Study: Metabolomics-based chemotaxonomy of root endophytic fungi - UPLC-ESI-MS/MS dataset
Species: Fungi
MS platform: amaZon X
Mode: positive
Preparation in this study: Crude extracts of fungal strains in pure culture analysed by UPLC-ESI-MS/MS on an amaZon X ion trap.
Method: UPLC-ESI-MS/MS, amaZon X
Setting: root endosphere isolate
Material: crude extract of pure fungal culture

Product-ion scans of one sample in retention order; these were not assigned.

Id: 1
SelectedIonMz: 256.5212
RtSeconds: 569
mass: [109.083, 137.178, 149.123, 156.958, 163.178, 167.083, 172.080, 177.008, 179.990, 182.959, 197.990, 199.022, 212.047, 213.192, 219.047, 229.178, 237.098, 238.177, 239.052]
intensity: [35, 15, 9, 6, 27, 4, 3, 56, 6, 30, 14, 20, 3, 6, 100, 64, 45, 6, 7]

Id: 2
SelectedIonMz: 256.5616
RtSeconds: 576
mass: [116.066, 121.115, 130.104, 171.131, 175.147, 211.055, 219.156, 221.050, 227.147, 228.147, 232.778, 233.857, 237.173, 238.270, 241.130]
intensity: [15, 16, 17, 24, 10, 14, 10, 10, 10, 10, 14, 15, 100, 29, 10]

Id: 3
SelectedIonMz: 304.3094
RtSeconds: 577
mass: [109.130, 113.147, 133.087, 136.053, 147.162, 188.053, 212.230, 219.098, 233.244, 261.112, 266.258, 275.030, 275.328, 283.698, 284.263, 285.007, 285.206, 286.247, 294.867, 296.091, 302.022]
intensity: [2, 3, 3, 2, 3, 3, 98, 3, 3, 2, 12, 3, 2, 3, 100, 12, 10, 5, 2, 2, 3]

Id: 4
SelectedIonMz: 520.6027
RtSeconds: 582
mass: [184.036, 184.980, 344.115, 382.241, 495.304, 502.276, 503.300, 504.312, 511.303]
intensity: [100, 4, 1, 1, 1, 64, 19, 4, 1]

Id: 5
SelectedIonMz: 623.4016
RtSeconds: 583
mass: [277.080, 295.117, 309.119, 345.241, 351.097, 352.051, 369.088, 370.134, 405.140, 423.201, 424.169, 425.196, 441.229, 442.185, 477.208, 478.202, 479.183, 495.207, 496.389, 551.172, 552.169, 553.259, 569.175, 570.114, 603.254, 605.469, 606.210, 607.236]
intensity: [4, 4, 2, 2, 7, 2, 38, 3, 4, 100, 11, 3, 13, 4, 35, 8, 3, 41, 7, 58, 14, 3, 56, 15, 2, 2, 2, 2]

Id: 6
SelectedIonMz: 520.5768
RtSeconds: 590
mass: [184.029, 185.046, 236.104, 315.133, 365.119, 380.145, 500.290, 502.307, 503.296, 504.327]
intensity: [32, 2, 1, 1, 4, 2, 2, 100, 28, 3]

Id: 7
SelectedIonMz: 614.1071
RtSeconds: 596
mass: [290.030, 332.081, 333.133, 342.928, 351.047, 383.256, 396.174, 426.412, 427.388, 456.079, 457.058, 525.678, 526.451, 552.366, 555.232, 567.148, 568.223, 571.208, 578.250, 580.143, 585.804, 594.304, 595.414, 596.181, 596.434, 597.240, 597.406, 598.305]
intensity: [14, 15, 9, 5, 5, 5, 7, 7, 6, 19, 7, 5, 5, 6, 7, 5, 7, 6, 18, 6, 5, 19, 42, 100, 38, 76, 15, 5]

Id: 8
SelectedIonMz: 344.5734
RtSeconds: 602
mass: [100.025, 102.093, 103.022, 120.127, 121.086, 121.896, 177.021, 199.053, 244.845, 268.321, 286.209, 300.296, 301.295, 325.175]
intensity: [1, 32, 5, 100, 1, 2, 1, 2, 2, 2, 3, 55, 18, 2]

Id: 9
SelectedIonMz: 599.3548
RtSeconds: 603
mass: [289.959, 317.108, 356.262, 405.098, 429.338, 436.256, 455.428, 464.067, 481.288, 526.459, 539.972, 555.222, 556.203, 562.277, 562.565, 564.213, 566.383, 572.407, 579.500, 580.361, 581.247, 581.391, 581.662, 582.334, 582.495, 583.363, 584.459, 590.757]
intensity: [13, 13, 15, 9, 23, 13, 17, 10, 10, 11, 18, 39, 19, 11, 12, 10, 11, 14, 16, 100, 43, 20, 13, 67, 17, 58, 13, 18]

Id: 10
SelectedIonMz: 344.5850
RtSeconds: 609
mass: [102.119, 120.097, 122.092, 147.119, 174.904, 175.065, 185.014, 186.123, 209.178, 225.154, 233.022, 240.244, 241.161, 249.241, 271.118, 279.127, 282.255, 283.154, 285.090, 287.090, 298.038, 300.312, 301.130, 302.268, 325.200, 326.234, 327.214, 334.272]
intensity: [28, 100, 6, 5, 6, 6, 5, 7, 8, 11, 6, 36, 7, 5, 9, 8, 7, 6, 8, 8, 7, 78, 13, 5, 17, 32, 11, 6]

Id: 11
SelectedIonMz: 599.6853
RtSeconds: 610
mass: [171.130, 201.095, 244.172, 255.051, 262.194, 401.275, 412.316, 412.495, 413.361, 430.322, 455.290, 505.332, 511.219, 524.299, 529.178, 552.320, 555.294, 563.302, 565.425, 566.352, 576.082, 579.980, 580.388, 581.244, 582.426, 582.722, 583.420, 584.393]
intensity: [5, 7, 6, 6, 3, 4, 20, 4, 3, 4, 6, 5, 3, 4, 4, 11, 7, 3, 18, 8, 4, 3, 15, 10, 100, 7, 80, 27]

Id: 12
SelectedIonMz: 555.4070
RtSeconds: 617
mass: [263.149, 275.240, 280.176, 336.088, 367.126, 397.282, 426.211, 439.140, 442.990, 449.255, 492.134, 493.143, 496.171, 508.127, 510.190, 511.146, 512.243, 514.021, 521.261, 522.168, 529.454, 536.200, 537.135, 537.370, 537.926, 538.240, 539.230, 545.181]
intensity: [30, 60, 41, 43, 28, 38, 32, 49, 45, 37, 70, 40, 27, 47, 50, 63, 62, 26, 52, 26, 33, 67, 43, 46, 27, 100, 40, 32]

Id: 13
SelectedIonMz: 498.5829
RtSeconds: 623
mass: [144.058, 236.130, 237.093, 393.291, 480.360, 481.354, 482.320]
intensity: [1, 11, 2, 1, 100, 37, 6]

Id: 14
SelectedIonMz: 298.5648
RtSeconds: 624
mass: [119.084, 125.085, 126.058, 135.178, 147.178, 153.130, 154.954, 178.967, 185.176, 189.053, 199.835, 214.242, 221.021, 239.203, 240.928, 252.897, 261.178, 262.209, 262.897, 263.174, 269.147, 271.240, 276.022, 276.772, 279.166, 280.118, 281.146, 281.898]
intensity: [48, 24, 17, 28, 18, 31, 28, 13, 18, 17, 20, 100, 27, 44, 43, 29, 25, 22, 26, 81, 68, 15, 41, 55, 84, 15, 24, 28]

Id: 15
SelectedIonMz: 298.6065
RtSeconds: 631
mass: [103.022, 105.116, 120.042, 122.835, 134.176, 138.964, 159.078, 171.025, 179.137, 180.933, 185.178, 186.053, 200.084, 201.012, 207.116, 217.053, 218.933, 245.155, 253.107, 261.112, 263.125, 279.103, 280.221, 281.132, 282.218, 285.053, 288.148, 297.053]
intensity: [20, 16, 17, 32, 21, 16, 17, 20, 53, 13, 13, 18, 15, 31, 14, 32, 14, 62, 23, 40, 100, 54, 33, 56, 41, 29, 21, 13]

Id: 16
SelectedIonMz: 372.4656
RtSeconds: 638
mass: [115.998, 133.086, 139.116, 221.153, 263.170, 268.245, 269.184, 282.297, 283.261, 284.292, 299.256, 300.284, 310.337, 312.323, 316.924, 317.165, 318.284, 326.001, 327.257, 335.281, 336.258, 347.783, 352.810, 353.236, 354.278, 355.070, 356.087, 358.073]
intensity: [4, 6, 4, 4, 5, 11, 4, 6, 37, 4, 10, 13, 16, 4, 4, 15, 5, 8, 4, 61, 7, 4, 4, 100, 34, 16, 7, 4]

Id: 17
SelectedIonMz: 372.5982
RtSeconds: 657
mass: [117.085, 120.109, 121.099, 178.022, 190.960, 233.090, 249.240, 268.242, 282.029, 286.303, 289.010, 296.022, 296.333, 299.178, 303.290, 308.959, 326.334, 328.377, 329.330, 335.210, 337.056, 353.274, 353.744, 354.960, 356.084, 357.272, 358.053, 363.053]
intensity: [2, 98, 4, 2, 3, 4, 2, 17, 4, 3, 6, 2, 7, 5, 12, 4, 5, 100, 21, 5, 2, 2, 3, 5, 8, 2, 5, 4]

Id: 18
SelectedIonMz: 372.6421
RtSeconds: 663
mass: [120.135, 149.182, 242.028, 247.149, 263.164, 268.193, 269.329, 280.291, 310.204, 326.347, 328.368, 329.137, 329.407, 330.099, 330.281, 335.200, 336.330, 343.318, 345.152, 347.716, 350.106, 353.244, 354.252, 355.098, 357.159, 358.119, 359.173, 362.241]
intensity: [84, 8, 7, 7, 7, 23, 8, 8, 11, 9, 81, 9, 17, 7, 6, 7, 8, 7, 6, 9, 9, 100, 22, 17, 14, 9, 8, 6]

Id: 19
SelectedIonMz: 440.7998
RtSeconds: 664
mass: [165.086, 209.077, 227.088, 233.115, 237.163, 283.254, 284.331, 300.265, 309.317, 315.162, 323.160, 324.277, 339.132, 340.306, 341.305, 342.293, 396.128, 405.257, 407.175, 410.103, 411.153, 421.282, 422.262, 423.265, 424.146, 425.161, 432.228, 433.152]
intensity: [6, 5, 6, 13, 4, 41, 7, 12, 20, 27, 9, 21, 4, 100, 26, 4, 5, 18, 7, 4, 5, 29, 16, 30, 17, 5, 10, 5]

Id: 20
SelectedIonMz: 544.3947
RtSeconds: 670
mass: [175.063, 269.149, 285.136, 377.304, 378.288, 393.332, 411.358, 414.192, 417.114, 425.232, 433.101, 449.741, 457.089, 483.283, 508.378, 511.282, 513.444, 524.452, 525.302, 526.370, 527.134, 527.371, 528.233, 529.238, 540.896, 541.514, 541.863, 542.454]
intensity: [7, 8, 7, 100, 17, 20, 19, 6, 13, 7, 8, 7, 7, 6, 6, 9, 6, 13, 30, 56, 9, 22, 9, 11, 7, 6, 9, 7]

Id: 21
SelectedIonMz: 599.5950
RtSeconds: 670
mass: [177.010, 240.084, 257.173, 326.142, 343.077, 349.709, 449.241, 451.346, 455.991, 490.272, 498.272, 502.150, 518.161, 520.767, 538.354, 544.282, 556.164, 558.160, 566.297, 568.273, 572.436, 580.097, 580.414, 580.730, 581.382, 582.376, 583.412, 591.113]
intensity: [15, 9, 6, 6, 7, 7, 8, 7, 9, 7, 6, 10, 7, 7, 8, 8, 10, 8, 8, 7, 11, 17, 15, 8, 100, 39, 9, 6]

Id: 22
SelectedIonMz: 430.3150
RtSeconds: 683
mass: [190.090, 245.115, 249.217, 259.165, 263.085, 269.126, 297.275, 298.099, 303.085, 309.228, 311.276, 312.283, 319.335, 319.835, 325.249, 326.218, 367.122, 371.171, 378.803, 385.243, 392.347, 401.002, 401.230, 406.751, 410.284, 411.280, 412.231, 415.077]
intensity: [3, 3, 3, 3, 2, 4, 3, 3, 3, 3, 100, 18, 3, 4, 4, 2, 2, 4, 5, 3, 3, 3, 3, 2, 22, 24, 3, 3]

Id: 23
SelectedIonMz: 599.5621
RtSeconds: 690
mass: [242.081, 244.195, 306.076, 347.132, 443.277, 444.136, 458.185, 459.147, 460.247, 470.118, 472.196, 473.502, 474.176, 483.341, 493.195, 511.197, 520.149, 524.329, 525.361, 549.148, 555.243, 566.281, 568.286, 580.263, 581.317, 582.358, 583.365, 584.260]
intensity: [18, 12, 21, 16, 12, 22, 100, 33, 22, 11, 20, 9, 10, 16, 13, 25, 9, 54, 25, 11, 18, 18, 10, 39, 30, 31, 37, 25]

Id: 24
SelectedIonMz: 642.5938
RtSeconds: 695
mass: [290.061, 291.964, 394.994, 483.117, 493.089, 494.136, 498.051, 499.114, 500.096, 507.106, 508.219, 511.128, 530.113, 531.067, 559.194, 578.150, 579.113, 580.212, 582.174, 597.220, 609.207, 610.255, 611.291, 612.235, 613.222, 614.274, 624.971, 625.418]
intensity: [5, 3, 4, 5, 12, 5, 10, 5, 6, 8, 4, 9, 24, 7, 3, 5, 4, 7, 11, 6, 3, 27, 15, 100, 28, 6, 4, 4]

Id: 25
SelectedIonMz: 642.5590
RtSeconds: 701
mass: [196.138, 214.053, 334.201, 335.199, 362.179, 459.237, 527.215, 553.219, 555.268, 556.235, 580.359, 580.544, 581.330, 582.394, 584.379, 596.294, 597.226, 598.385, 599.236, 612.296, 613.269, 622.316, 623.152, 623.442, 624.184, 625.329, 632.868, 640.291]
intensity: [39, 22, 100, 16, 53, 40, 29, 20, 26, 20, 85, 14, 67, 15, 14, 21, 77, 26, 27, 37, 23, 25, 38, 22, 25, 51, 16, 21]

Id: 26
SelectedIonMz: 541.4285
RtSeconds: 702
mass: [160.861, 175.064, 235.146, 243.174, 245.122, 263.115, 264.145, 279.149, 396.209, 431.217, 480.926, 496.289, 522.340, 523.193, 524.354, 525.388]
intensity: [2, 2, 2, 1, 1, 100, 12, 1, 1, 1, 1, 1, 1, 2, 12, 5]

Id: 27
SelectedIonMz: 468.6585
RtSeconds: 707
mass: [311.298, 312.325, 328.324, 329.365, 368.349, 369.363, 370.351, 451.244]
intensity: [26, 5, 12, 2, 100, 21, 4, 1]

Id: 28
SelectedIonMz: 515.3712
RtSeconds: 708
mass: [235.153, 236.137, 245.074, 263.131, 264.147, 281.107, 282.118, 363.250, 457.178, 470.159, 479.353, 495.697, 496.384, 497.289, 498.130, 499.044]
intensity: [20, 2, 1, 100, 14, 6, 1, 2, 1, 1, 1, 1, 2, 5, 2, 1]

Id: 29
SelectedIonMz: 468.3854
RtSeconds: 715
mass: [283.243, 311.275, 312.273, 326.274, 328.281, 333.103, 335.060, 354.966, 355.165, 368.379, 369.300, 394.359, 396.174, 408.116, 409.138, 411.342, 412.433, 421.263, 423.167, 426.083, 427.203, 448.305, 449.289, 450.235, 450.434, 451.210, 451.322, 464.148]
intensity: [6, 29, 6, 2, 11, 2, 9, 3, 3, 100, 18, 2, 2, 4, 3, 2, 3, 3, 4, 2, 3, 3, 5, 4, 2, 12, 2, 2]

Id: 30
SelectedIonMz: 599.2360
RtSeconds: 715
mass: [177.050, 265.073, 311.290, 314.116, 405.181, 406.164, 415.250, 439.240, 458.166, 468.323, 488.272, 493.233, 503.147, 509.359, 537.116, 553.182, 553.362, 554.066, 555.225, 565.285, 576.811, 579.371, 580.224, 580.428, 581.326, 582.335, 591.033, 597.179]
intensity: [25, 24, 27, 24, 26, 38, 57, 29, 43, 46, 24, 30, 23, 52, 25, 31, 28, 28, 70, 28, 24, 59, 66, 33, 100, 89, 30, 37]

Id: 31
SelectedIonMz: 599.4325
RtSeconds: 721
mass: [319.124, 321.128, 405.145, 455.262, 458.168, 459.204, 463.355, 511.173, 518.262, 537.225, 540.141, 541.314, 553.433, 554.365, 555.183, 556.201, 561.374, 564.332, 567.272, 575.541, 579.336, 580.424, 581.267, 582.242, 582.526, 583.189, 584.322, 597.374]
intensity: [24, 38, 22, 27, 45, 22, 23, 41, 24, 31, 23, 26, 31, 22, 72, 29, 21, 35, 24, 26, 41, 88, 71, 100, 44, 21, 21, 33]

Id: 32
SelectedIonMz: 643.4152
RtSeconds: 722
mass: [268.224, 305.113, 361.241, 362.286, 426.206, 502.221, 537.211, 555.291, 556.253, 557.203, 581.230, 581.842, 584.300, 595.143, 596.149, 597.160, 599.248, 600.288, 605.250, 608.372, 611.208, 612.799, 623.264, 624.411, 625.448, 626.281, 633.023, 641.287]
intensity: [16, 16, 19, 16, 16, 43, 24, 34, 41, 22, 25, 15, 21, 17, 17, 16, 51, 32, 25, 18, 20, 20, 100, 55, 52, 16, 17, 26]

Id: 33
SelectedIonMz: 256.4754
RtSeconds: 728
mass: [102.125, 107.048, 109.099, 111.090, 116.147, 121.028, 122.147, 123.002, 125.116, 126.112, 129.147, 130.036, 131.053, 133.079, 144.176, 149.144, 153.116, 163.084, 172.085, 177.084, 186.165, 197.116, 200.130, 212.959, 215.053, 237.166, 238.190]
intensity: [100, 4, 3, 5, 30, 7, 3, 4, 5, 1, 6, 10, 1, 8, 16, 9, 6, 1, 11, 2, 11, 5, 15, 2, 2, 3, 8]

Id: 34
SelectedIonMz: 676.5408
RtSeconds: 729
mass: [218.086, 232.090, 233.100, 236.001, 336.160, 337.184, 338.053, 350.152, 351.191, 354.146, 368.140, 449.243, 450.228, 463.267, 464.230, 467.195, 481.270, 549.230, 550.267, 557.253, 563.247, 564.244, 565.318, 615.257, 641.081, 647.318, 657.015, 657.312]
intensity: [11, 8, 4, 3, 89, 13, 2, 55, 13, 9, 3, 14, 4, 21, 8, 4, 3, 35, 11, 2, 100, 24, 6, 2, 3, 2, 2, 3]

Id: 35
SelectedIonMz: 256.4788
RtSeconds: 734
mass: [102.098, 107.107, 109.146, 111.128, 116.085, 117.022, 121.113, 124.963, 135.070, 137.022, 143.181, 149.086, 158.186, 161.021, 162.973, 163.192, 167.178, 172.088, 173.188, 185.129, 186.160, 199.023, 219.123, 220.152, 237.145, 238.153, 239.181, 247.240]
intensity: [33, 6, 22, 20, 6, 4, 10, 7, 10, 9, 7, 9, 5, 6, 6, 6, 4, 6, 6, 9, 6, 13, 47, 20, 100, 17, 9, 6]

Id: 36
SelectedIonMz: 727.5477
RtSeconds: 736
mass: [285.109, 286.049, 447.180, 448.171, 709.332, 710.281, 711.320]
intensity: [3, 1, 16, 5, 100, 45, 10]

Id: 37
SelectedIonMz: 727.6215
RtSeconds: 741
mass: [285.092, 447.201, 448.157, 709.336, 710.299, 711.307]
intensity: [3, 19, 4, 100, 46, 9]

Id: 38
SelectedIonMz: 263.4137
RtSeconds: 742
mass: [121.137, 123.062, 124.053, 135.138, 136.978, 149.006, 150.140, 151.007, 161.035, 163.023, 164.086, 165.068, 175.095, 176.030, 177.026, 179.069, 189.070, 193.997, 203.083, 235.114, 236.037, 245.122, 246.144]
intensity: [1, 100, 9, 2, 2, 29, 2, 16, 16, 18, 2, 11, 25, 2, 2, 3, 7, 1, 3, 24, 2, 15, 6]

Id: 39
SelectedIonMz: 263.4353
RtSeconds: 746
mass: [118.104, 122.053, 123.031, 129.022, 133.079, 137.019, 139.053, 147.033, 149.033, 149.930, 151.037, 161.026, 163.075, 165.051, 173.022, 175.055, 175.985, 177.117, 178.115, 178.979, 189.106, 191.062, 193.024, 203.082, 207.116, 235.145, 245.086, 246.064]
intensity: [2, 2, 100, 2, 3, 3, 3, 6, 52, 3, 8, 44, 28, 14, 2, 33, 2, 10, 3, 4, 10, 2, 2, 3, 2, 38, 37, 2]

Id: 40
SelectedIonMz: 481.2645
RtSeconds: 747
mass: [140.020, 177.071, 199.053, 283.157, 339.233, 352.928, 355.194, 356.179, 357.194, 358.992, 365.366, 394.111, 410.741, 415.272, 423.178, 429.272, 439.200, 451.318, 461.281, 461.557, 462.126, 462.396, 463.156, 464.276, 465.303, 471.427, 476.828, 477.424]
intensity: [2, 2, 2, 13, 2, 2, 100, 26, 5, 2, 2, 3, 2, 2, 2, 2, 3, 3, 4, 2, 2, 1, 2, 3, 3, 1, 2, 2]

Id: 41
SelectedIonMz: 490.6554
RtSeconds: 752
mass: [218.001, 220.096, 232.078, 233.057, 234.194, 244.117, 256.095, 269.118, 270.075, 271.141, 296.104, 310.169, 322.140, 324.182, 336.200, 350.279, 352.196, 364.181, 365.210, 366.191, 367.195, 368.315, 378.151, 392.175, 406.221, 407.211, 420.181, 421.304]
intensity: [9, 19, 30, 6, 6, 18, 8, 7, 14, 7, 10, 9, 11, 7, 8, 11, 10, 99, 27, 100, 31, 8, 7, 19, 29, 9, 37, 16]

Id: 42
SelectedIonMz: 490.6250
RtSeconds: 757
mass: [220.055, 232.092, 233.056, 234.108, 244.060, 257.169, 270.166, 296.120, 308.118, 310.116, 322.091, 324.215, 336.155, 338.148, 350.153, 355.178, 364.183, 365.257, 366.206, 367.196, 378.187, 385.197, 392.284, 394.146, 406.216, 407.217, 420.224, 421.235]
intensity: [13, 18, 9, 9, 17, 8, 8, 14, 8, 12, 10, 9, 15, 19, 9, 10, 66, 28, 100, 26, 9, 11, 15, 8, 37, 9, 33, 10]

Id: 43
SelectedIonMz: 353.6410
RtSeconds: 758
mass: [123.147, 159.019, 159.991, 172.107, 189.052, 195.021, 204.147, 224.960, 235.991, 264.928, 268.163, 281.147, 295.027, 297.084, 308.928, 312.241, 329.280, 332.161, 332.835, 334.091, 335.179, 336.225]
intensity: [11, 16, 7, 10, 7, 7, 7, 14, 12, 12, 8, 6, 29, 10, 9, 12, 10, 11, 6, 100, 32, 29]

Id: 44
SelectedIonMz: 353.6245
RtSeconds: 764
mass: [163.209, 193.872, 221.084, 237.959, 240.928, 245.147, 277.272, 279.334, 281.276, 293.056, 297.866, 316.130, 332.141, 333.252, 334.129, 335.231, 336.120, 337.055, 342.179, 348.034]
intensity: [3, 4, 3, 3, 4, 4, 5, 4, 4, 6, 3, 4, 4, 5, 100, 21, 3, 3, 6, 5]

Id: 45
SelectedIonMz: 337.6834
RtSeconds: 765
mass: [142.989, 170.941, 174.958, 180.981, 184.967, 188.998, 190.926, 199.021, 203.039, 208.968, 211.033, 213.004, 223.009, 225.024, 225.956, 226.996, 228.975, 233.027, 235.030, 236.973, 238.983, 240.019, 241.018, 253.031, 255.039, 266.968, 281.028, 333.100]
intensity: [11, 68, 16, 22, 29, 47, 12, 22, 17, 24, 18, 24, 16, 99, 14, 15, 16, 11, 14, 16, 100, 19, 14, 40, 12, 9, 16, 19]

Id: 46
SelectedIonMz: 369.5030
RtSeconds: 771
mass: [173.005, 184.904, 195.048, 237.022, 256.053, 265.117, 273.276, 280.808, 281.083, 291.066, 305.116, 308.120, 322.235, 324.777, 327.198, 333.272, 342.147, 347.030, 348.109, 349.238, 350.242, 351.314, 352.383, 359.741, 361.867, 365.886, 367.657]
intensity: [41, 38, 74, 47, 41, 47, 45, 47, 98, 45, 37, 37, 44, 37, 80, 38, 56, 59, 69, 77, 62, 71, 100, 47, 44, 45, 39]

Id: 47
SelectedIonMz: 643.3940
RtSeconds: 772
mass: [262.231, 275.085, 289.036, 341.124, 361.292, 362.224, 382.217, 415.151, 473.678, 493.260, 524.253, 555.294, 556.178, 557.260, 567.444, 579.024, 595.394, 597.198, 599.202, 600.278, 609.491, 623.367, 624.310, 625.291, 626.404, 627.461, 641.205, 641.408]
intensity: [23, 21, 23, 21, 29, 31, 22, 23, 22, 22, 44, 32, 45, 31, 26, 26, 25, 28, 45, 26, 22, 100, 68, 98, 62, 27, 30, 26]

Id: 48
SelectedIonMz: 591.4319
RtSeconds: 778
mass: [326.240, 411.344, 412.337, 422.294, 429.345, 430.295, 443.063, 491.257, 505.353, 512.178, 537.491, 547.263, 549.366, 550.084, 553.328, 554.357, 555.379, 558.280, 572.174, 572.564, 573.334, 574.119, 574.383, 574.847, 575.317, 576.927, 583.554, 589.373]
intensity: [2, 100, 34, 3, 12, 2, 2, 5, 2, 2, 2, 3, 2, 2, 22, 20, 7, 2, 3, 4, 10, 6, 6, 2, 3, 2, 2, 4]

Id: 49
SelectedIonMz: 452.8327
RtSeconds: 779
mass: [172.197, 310.383, 312.366, 313.357, 436.165]
intensity: [7, 11, 100, 25, 1]

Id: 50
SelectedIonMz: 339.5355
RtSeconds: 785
mass: [139.170, 149.136, 157.172, 163.128, 167.113, 171.182, 177.196, 181.161, 185.121, 191.175, 195.132, 199.133, 205.157, 209.141, 213.184, 223.188, 227.190, 237.179, 241.225, 251.241, 255.182, 265.282, 269.208, 283.223, 303.290, 304.291, 321.253, 322.296]
intensity: [4, 5, 4, 4, 4, 3, 4, 4, 5, 4, 5, 5, 3, 4, 9, 5, 10, 3, 8, 4, 12, 3, 6, 4, 35, 10, 100, 18]

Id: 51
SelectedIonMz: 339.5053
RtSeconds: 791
mass: [111.086, 123.156, 135.128, 143.076, 149.119, 157.091, 177.155, 181.113, 185.058, 191.144, 195.139, 199.154, 209.169, 213.176, 219.235, 227.132, 237.257, 241.181, 251.154, 255.264, 265.173, 269.119, 279.273, 297.158, 303.257, 304.273, 321.293, 322.323]
intensity: [2, 2, 4, 2, 4, 3, 3, 5, 3, 4, 5, 3, 5, 7, 3, 7, 4, 8, 2, 12, 3, 6, 3, 2, 31, 3, 100, 9]
